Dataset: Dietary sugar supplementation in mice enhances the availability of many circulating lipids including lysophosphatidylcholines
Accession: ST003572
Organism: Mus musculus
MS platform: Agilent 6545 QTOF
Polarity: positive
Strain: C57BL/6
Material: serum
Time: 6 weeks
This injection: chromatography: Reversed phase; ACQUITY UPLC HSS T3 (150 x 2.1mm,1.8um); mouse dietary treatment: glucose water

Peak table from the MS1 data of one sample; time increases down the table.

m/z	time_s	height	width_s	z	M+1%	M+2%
464.4	796	3.0e2	2	-	-	-
469.4	796	2.6e2	3	-	-	-
434.8	797	3.1e2	5	-	-	-
625.4	797	1.1e3	6	1	36	-
726.5	797	9.5e2	6	-	-	-
224.9	797	4.0e2	2	-	-	-
632.8	797	2.7e2	4	-	-	-
644.4	798	4.4e2	5	-	-	-
647.4	798	4.0e2	5	-	-	-
456.8	798	3.4e2	10	-	-	-
792.8	798	2.8e2	6	-	-	-
669.4	799	6.9e2	7	-	-	-
663.4	799	4.6e2	4	-	-	-
457.3	799	3.0e2	3	-	-	-
809.6	799	3.2e2	8	-	-	-
858.7	799	3.0e2	4	-	-	-
660.5	800	3.8e2	6	-	-	-
836.8	803	3.3e2	4	-	-	-
236.9	803	3.9e2	8	-	-	-
528.4	804	3.1e2	3	-	-	-
836.8	806	2.9e2	3	-	-	-
752.6	807	4.0e2	32	-	-	-
520.4	807	6.0e2	24	-	-	-
716.4	807	3.5e2	12	-	-	-
457.3	808	4.6e2	15	-	-	-
224.9	809	4.0e2	19	-	-	-
286.9	809	4.3e2	45	-	-	-
704.5	813	3.1e2	2	-	-	-
419.3	814	1.7e3	25	1	35	-
660.8	814	5.1e2	76	-	-	-
484.4	814	4.7e2	14	-	-	-
892.5	814	3.0e2	12	-	-	-
507.4	814	7.3e2	15	-	-	-
814.8	814	2.7e2	2	-	-	-
708.6	814	2.7e2	4	-	-	-
352.9	815	4.3e2	14	-	-	-
704.5	817	2.7e2	2	-	-	-
456.8	817	3.5e2	8	-	-	-
660.5	818	4.8e2	22	-	-	-
374.9	820	3.7e2	25	-	-	-
751.6	821	5.8e2	7	-	-	-
704.5	821	3.2e2	4	-	-	-
376.3	821	2.9e2	3	-	-	-
719.9	822	5.0e2	6	-	-	-
1394.8	823	1.3e3	6	1	74	-
1372.8	824	1.2e3	6	1	68	-
517.4	824	4.9e2	15	-	-	-
510.5	824	3.5e2	3	-	-	-
423.3	825	4.4e2	4	-	-	-
708.6	825	3.7e2	12	-	-	-
579.5	825	1.3e3	6	1	39	-
720.4	826	3.4e2	4	-	-	-
716.4	826	3.9e2	21	-	-	-
572.4	828	3.9e2	24	-	-	-
482.5	830	6.2e2	28	-	-	-
682.8	830	3.9e2	13	-	-	-
434.8	830	2.6e2	4	-	-	-
704.5	831	2.6e2	8	-	-	-
442.3	832	3.5e2	3	-	-	-
484.4	832	3.1e2	12	-	-	-
352.4	833	5.4e2	6	-	-	-
520.4	833	4.6e2	14	-	-	-
456.8	833	2.9e2	4	-	-	-
760.5	834	4.2e2	18	-	-	-
616.5	835	4.1e2	109	-	-	-
224.9	835	4.0e2	22	-	-	-
528.4	836	4.0e2	60	-	-	-
572.9	836	2.7e2	4	-	-	-
283.3	840	8.6e2	61	-	-	-
484.4	841	3.4e2	10	-	-	-
434.9	845	2.9e2	7	-	-	-
366.4	846	5.4e2	7	-	-	-
716.4	846	2.9e2	8	-	-	-
660.5	846	2.6e2	3	-	-	-
467.4	848	4.7e2	5	-	-	-
382.4	848	2.4e2	4	-	-	-
236.9	850	3.1e2	8	-	-	-
344.3	850	4.4e2	4	-	-	-
760.5	850	4.2e2	39	-	-	-
892.5	850	3.8e2	8	-	-	-
704.5	851	3.3e2	6	-	-	-
484.4	852	3.4e2	5	-	-	-
842.6	852	9.1e2	5	1	65	-
871.6	852	5.3e2	5	-	-	-
515.4	853	3.3e2	3	-	-	-
784.5	853	5.9e2	5	-	-	-
224.9	853	3.7e2	13	-	-	-
572.9	856	3.3e2	4	-	-	-
286.9	857	5.0e2	58	-	-	-
682.8	857	4.3e2	22	-	-	-
412.4	858	3.6e2	5	-	-	-
704.5	860	3.2e2	2	-	-	-
778.5	861	3.8e2	5	-	-	-
892.5	861	3.2e2	22	-	-	-
572.9	863	2.5e2	4	-	-	-
740.5	864	4.4e2	4	-	-	-
936.6	864	3.2e2	2	-	-	-
900.6	864	3.2e2	4	-	-	-
716.4	864	3.1e2	11	-	-	-
804.5	865	4.3e2	131	-	-	-
236.9	865	2.6e2	7	-	-	-
660.5	866	3.6e2	21	-	-	-
701.6	866	1.5e3	7	1	42	-
723.5	866	3.8e2	4	-	-	-
704.5	867	3.2e2	12	-	-	-
425.3	869	4.2e2	5	-	-	-
528.4	871	3.4e2	4	-	-	-
751.6	872	8.9e2	6	1	60	-
716.4	872	4.1e2	13	-	-	-
805.6	873	8.9e2	3	1	54	-
224.9	874	4.6e2	14	-	-	-
264.9	874	1.2e3	64	-	-	-
660.5	874	3.6e2	4	-	-	-
284.3	875	3.9e2	12	-	-	-
484.4	875	3.8e2	12	-	-	-
826.5	876	5.3e2	7	-	-	-
824.6	877	3.7e2	14	-	-	-
456.8	878	2.6e2	3	-	-	-
854.6	879	8.1e2	10	1	74	-
803.2	879	4.7e2	4	-	-	-
804.6	880	1.6e3	6	-	-	-
776.2	880	6.0e2	5	-	-	-
805.2	880	3.2e2	2	-	-	-
339.3	880	2.8e2	6	-	-	-
777.2	880	5.1e2	6	1	78	-
554.4	881	6.4e2	6	-	-	-
528.4	883	3.5e2	8	-	-	-
519.4	884	1.2e3	6	1	43	-
541.4	884	1.1e3	6	-	-	-
620.5	884	1.0e3	4	-	-	-
191.1	884	5.2e2	3	-	-	-
501.4	885	5.7e2	6	-	-	-
754.5	885	3.0e2	4	-	-	-
542.4	885	4.6e2	5	-	-	-
1079.5	885	4.2e2	5	-	-	-
848.5	886	4.2e2	49	-	-	-
903.5	886	8.2e2	7	1	68	-
892.5	886	4.6e2	9	-	-	-
716.4	886	4.1e2	6	-	-	-
859.5	887	1.3e3	6	1	53	-
1123.4	887	3.2e2	4	-	-	-
1101.4	888	3.6e2	5	-	-	-
621.6	889	7.1e2	7	1	49	-
362.3	889	1.3e3	6	-	-	-
701.7	889	8.5e2	5	1	38	-
551.3	889	6.7e2	6	1	50	-
573.3	889	4.9e2	6	-	-	-
440.4	889	2.8e2	11	-	-	-
568.4	890	4.1e2	5	-	-	-
224.9	890	3.2e2	7	-	-	-
284.3	890	4.2e2	34	-	-	-
594.8	890	3.2e2	5	-	-	-
388.4	891	9.5e2	5	1	26	-
528.4	891	3.5e2	16	-	-	-
638.8	893	2.6e2	4	-	-	-
616.8	894	2.8e2	6	-	-	-
852.6	895	5.9e2	8	-	-	-
857.5	895	5.4e2	6	-	-	-
780.6	895	4.8e2	12	-	-	-
760.5	895	3.7e2	46	-	-	-
704.5	895	3.5e2	13	-	-	-
831.6	896	6.3e2	12	-	-	-
908.5	896	6.0e2	11	-	-	-
835.5	896	5.4e2	4	-	-	-
445.4	896	3.9e2	8	-	-	-
575.5	896	7.3e2	5	1	49	-
444.4	896	5.9e2	8	-	-	-
929.5	897	4.0e2	4	-	-	-
853.6	897	3.6e2	3	-	-	-
716.4	897	3.1e2	10	-	-	-
748.5	897	2.7e2	3	-	-	-
469.4	897	1.4e3	8	1	42	-
804.6	897	8.9e2	8	1	59	-
902.6	897	7.7e2	7	1	62	-
730.5	897	6.4e2	7	-	-	-
626.5	897	4.4e2	4	-	-	-
802.5	897	3.6e2	5	-	-	-
227.0	897	3.1e2	6	-	-	-
907.5	898	9.2e2	6	-	-	-
885.6	898	5.0e2	6	-	-	-
697.5	898	1.3e3	5	1	39	-
625.5	898	6.7e2	7	-	-	-
675.4	898	6.1e2	5	-	-	-
654.4	898	3.8e2	3	-	-	-
711.5	899	7.2e2	5	1	61	-
754.6	899	7.1e2	6	1	69	-
435.4	899	5.8e2	5	-	-	-
224.9	899	3.8e2	8	-	-	-
830.6	899	1.1e3	13	-	-	-
689.6	899	5.2e2	7	1	61	-
691.4	899	4.7e2	5	-	-	-
782.6	900	5.2e2	8	-	-	-
572.4	900	4.2e2	124	-	-	-
484.4	901	4.1e2	3	-	-	-
286.9	901	3.4e2	10	-	-	-
304.3	903	1.3e3	5	-	-	-
449.4	903	3.9e2	7	-	-	-
227.0	907	2.8e2	3	-	-	-
484.4	909	3.3e2	8	-	-	-
792.6	909	3.4e2	16	-	-	-
445.4	909	3.3e2	4	-	-	-
892.5	909	2.8e2	3	-	-	-
616.5	910	3.7e2	12	-	-	-
733.9	910	9.4e2	7	1	42	-
528.4	910	3.3e2	15	-	-	-
778.5	911	6.4e2	12	1	46	-
716.4	911	3.7e2	6	-	-	-
734.4	911	8.1e2	7	-	-	-
736.6	911	4.7e2	13	-	-	-
286.9	913	2.9e2	5	-	-	-
449.4	913	3.2e2	6	-	-	-
803.5	916	6.2e2	7	-	-	-
430.4	916	3.1e2	3	-	-	-
908.5	916	3.3e2	7	-	-	-
828.6	917	4.6e2	14	1	55	-
907.5	917	3.6e2	5	-	-	-
618.5	917	3.2e2	4	-	-	-
802.5	917	1.1e3	8	-	-	-
625.5	917	3.8e2	3	-	-	-
936.6	917	2.3e2	3	-	-	-
902.6	918	3.9e2	4	-	-	-
848.5	919	3.4e2	16	-	-	-
734.6	920	7.4e2	6	-	-	-
716.4	921	3.2e2	10	-	-	-
569.4	921	3.1e2	4	-	-	-
332.3	922	1.1e3	7	1	34	-
224.9	923	3.6e2	8	-	-	-
704.5	923	3.5e2	15	-	-	-
513.3	926	4.4e2	5	-	-	-
422.4	927	6.1e2	7	-	-	-
528.4	927	3.9e2	25	-	-	-
484.4	927	3.2e2	13	-	-	-
616.5	928	4.2e2	43	-	-	-
768.6	929	3.2e2	5	-	-	-
804.6	929	5.0e2	10	1	66	-
760.5	929	4.2e2	19	-	-	-
542.4	930	1.1e3	5	-	-	-
502.4	930	1.2e3	6	1	40	-
447.3	930	5.2e2	30	-	-	-
716.4	930	3.7e2	15	-	-	-
607.5	930	3.3e2	3	-	-	-
748.5	931	2.8e2	9	-	-	-
551.5	931	7.3e2	5	-	-	-
464.4	931	5.3e2	4	-	-	-
284.3	931	2.9e2	9	-	-	-
486.4	933	5.3e2	6	-	-	-
286.9	935	4.7e2	24	-	-	-
224.9	936	4.7e2	11	-	-	-
848.5	937	4.7e2	33	-	-	-
440.4	937	2.6e2	4	-	-	-
708.5	939	4.0e2	5	-	-	-
758.6	940	6.2e2	12	-	-	-
284.3	940	3.9e2	9	-	-	-
740.6	941	5.1e2	6	-	-	-
430.4	941	5.0e2	15	-	-	-
794.6	941	3.1e2	5	-	-	-
778.5	942	8.9e2	9	1	51	-
744.5	942	3.7e2	5	-	-	-
637.5	943	3.7e2	7	-	-	-
901.5	943	3.2e2	4	-	-	-
864.5	943	2.8e2	4	-	-	-
484.4	943	4.0e2	4	-	-	-
793.5	944	4.5e2	4	-	-	-
864.6	946	9.0e2	5	-	-	-
933.5	946	6.3e2	5	1	55	-
777.6	946	5.2e2	7	-	-	-
777.1	946	4.5e2	5	-	-	-
928.6	946	7.8e2	3	-	-	-
888.5	946	6.3e2	11	-	-	-
744.6	946	4.9e2	5	-	-	-
846.5	947	1.1e3	10	1	35	-
660.5	947	4.6e2	16	-	-	-
912.6	947	3.4e2	2	-	-	-
804.6	947	3.8e2	13	-	-	-
831.6	948	1.6e3	9	1	21	-
776.6	948	6.0e2	6	-	-	-
1330.8	948	4.5e2	5	-	-	-
1180.3	948	3.8e2	3	-	-	-
825.5	948	3.1e2	3	-	-	-
1636.1	948	1.6e3	6	1	37	-
818.1	948	1.0e3	6	-	-	-
928.6	948	9.6e2	3	1	48	-
184.1	948	7.0e2	7	-	-	-
850.6	948	6.2e2	10	1	76	-
911.6	948	5.2e2	5	-	-	-
889.5	948	4.2e2	8	-	-	-
939.5	948	3.4e2	3	-	-	-
1634.6	949	8.8e2	5	1	103	-
651.5	949	6.6e2	6	-	-	-
1342.3	949	3.6e2	6	-	-	-
784.6	949	2.9e2	6	-	-	-
1624.1	949	2.7e2	4	-	-	-
817.6	949	1.0e3	6	1	64	-
318.3	949	6.1e2	5	-	-	-
1330.3	949	4.5e2	5	1	98	-
1265.8	949	4.2e2	6	-	-	-
1265.3	949	3.6e2	3	1	108	-
1341.3	949	2.7e2	2	-	-	-
1273.8	949	2.5e2	4	-	-	-
1320.3	950	3.4e2	3	-	-	-
890.5	950	3.2e2	7	-	-	-
1027.5	950	8.2e2	13	-	-	-
1274.3	950	3.8e2	5	-	-	-
1319.8	950	3.3e2	4	-	-	-
936.6	950	3.1e2	12	-	-	-
893.5	950	2.9e2	6	-	-	-
927.5	951	5.4e2	10	-	-	-
1341.8	951	3.7e2	7	-	-	-
981.5	951	2.8e2	7	-	-	-
886.5	952	1.3e3	12	1	55	-
939.0	952	6.5e2	11	-	-	-
706.5	952	6.4e2	6	-	-	-
965.5	952	4.6e2	11	-	-	-
484.4	952	3.6e2	5	-	-	-
928.0	952	4.2e2	9	-	-	-
1026.5	953	1.5e3	11	-	-	-
914.5	953	1.3e3	13	1	38	-
1048.5	953	7.7e2	13	1	53	-
865.6	953	6.0e2	12	-	-	-
938.5	953	5.3e2	10	-	-	-
465.4	954	1.3e3	4	1	31	-
770.6	954	3.3e2	6	-	-	-
552.5	954	1.4e3	5	1	42	-
964.5	954	6.6e2	13	-	-	-
566.5	954	5.4e2	6	-	-	-
445.4	955	9.4e2	7	-	-	-
487.4	955	8.0e2	4	-	-	-
524.6	955	4.3e2	16	-	-	-
842.1	955	4.0e2	6	-	-	-
716.5	955	3.9e2	9	-	-	-
850.3	956	4.1e2	3	-	-	-
859.5	956	3.9e2	4	-	-	-
851.3	957	3.7e2	4	-	-	-
446.4	957	3.0e2	4	-	-	-
577.5	958	5.2e2	6	-	-	-
852.7	958	3.9e2	7	-	-	-
841.6	958	3.5e2	7	-	-	-
548.5	958	2.5e2	4	-	-	-
870.5	959	7.6e2	8	1	47	-
939.5	959	7.3e2	7	1	59	-
1052.5	959	3.8e2	5	-	-	-
912.5	959	3.5e2	5	-	-	-
698.6	959	3.3e2	3	-	-	-
922.6	959	8.5e2	7	-	-	-
264.9	959	5.2e2	9	-	-	-
1030.5	959	4.1e2	7	1	85	-
220.9	961	7.1e2	10	-	-	-
923.6	961	3.8e2	6	-	-	-
242.9	961	7.3e2	10	-	-	-
748.5	962	2.6e2	5	-	-	-
528.4	963	4.8e2	12	-	-	-
754.5	963	9.2e2	4	-	-	-
864.6	963	3.7e2	7	-	-	-
283.3	964	8.9e2	29	-	-	-
791.5	964	3.3e2	8	-	-	-
1107.5	964	4.9e2	3	-	-	-
999.5	964	4.1e2	4	-	-	-
429.4	965	1.7e3	9	1	35	-
805.6	965	9.5e2	2	-	-	-
792.6	965	5.5e2	4	-	-	-
755.5	965	4.5e2	4	-	-	-
703.6	965	9.1e2	5	1	48	-
1085.5	965	6.3e2	4	-	-	-
858.6	965	4.1e2	7	-	-	-
757.6	965	3.7e2	3	-	-	-
925.5	966	1.3e3	5	1	51	-
770.6	966	5.0e2	7	-	-	-
931.6	967	3.9e2	3	-	-	-
766.6	967	7.4e2	7	-	-	-
625.6	967	4.8e2	4	-	-	-
583.3	968	3.0e2	5	-	-	-
184.1	969	1.1e3	9	-	-	-
1669.1	969	8.6e2	5	1	101	-
851.6	970	2.9e2	3	-	-	-
1589.1	971	4.2e2	6	-	-	-
826.6	971	1.4e3	5	1	41	-
794.1	971	6.8e2	6	-	-	-
1691.1	971	4.9e2	4	1	76	-
840.6	972	1.3e3	8	1	60	-
766.5	972	4.3e2	11	-	-	-
1259.3	972	3.9e2	3	-	-	-
1259.8	972	3.5e2	3	-	-	-
754.5	973	4.4e2	7	-	-	-
1196.3	973	8.4e2	3	-	-	-
1590.1	973	3.4e2	5	1	78	-
980.5	974	1.4e3	6	1	56	22
1586.1	974	9.1e2	4	1	113	-
1002.5	974	7.9e2	6	1	60	-
1195.8	974	7.9e2	4	-	-	-
385.3	974	1.0e3	5	1	34	-
862.5	974	8.0e2	6	1	69	-
1195.3	974	4.9e2	4	-	-	-
829.6	975	5.4e2	9	-	-	-
940.5	975	4.5e2	5	-	-	-
220.9	975	4.2e2	6	-	-	-
914.5	975	3.6e2	2	-	-	-
903.5	975	3.1e2	2	-	-	-
716.4	975	2.4e2	3	-	-	-
1024.5	975	3.7e2	3	-	-	-
332.3	975	3.6e2	5	-	-	-
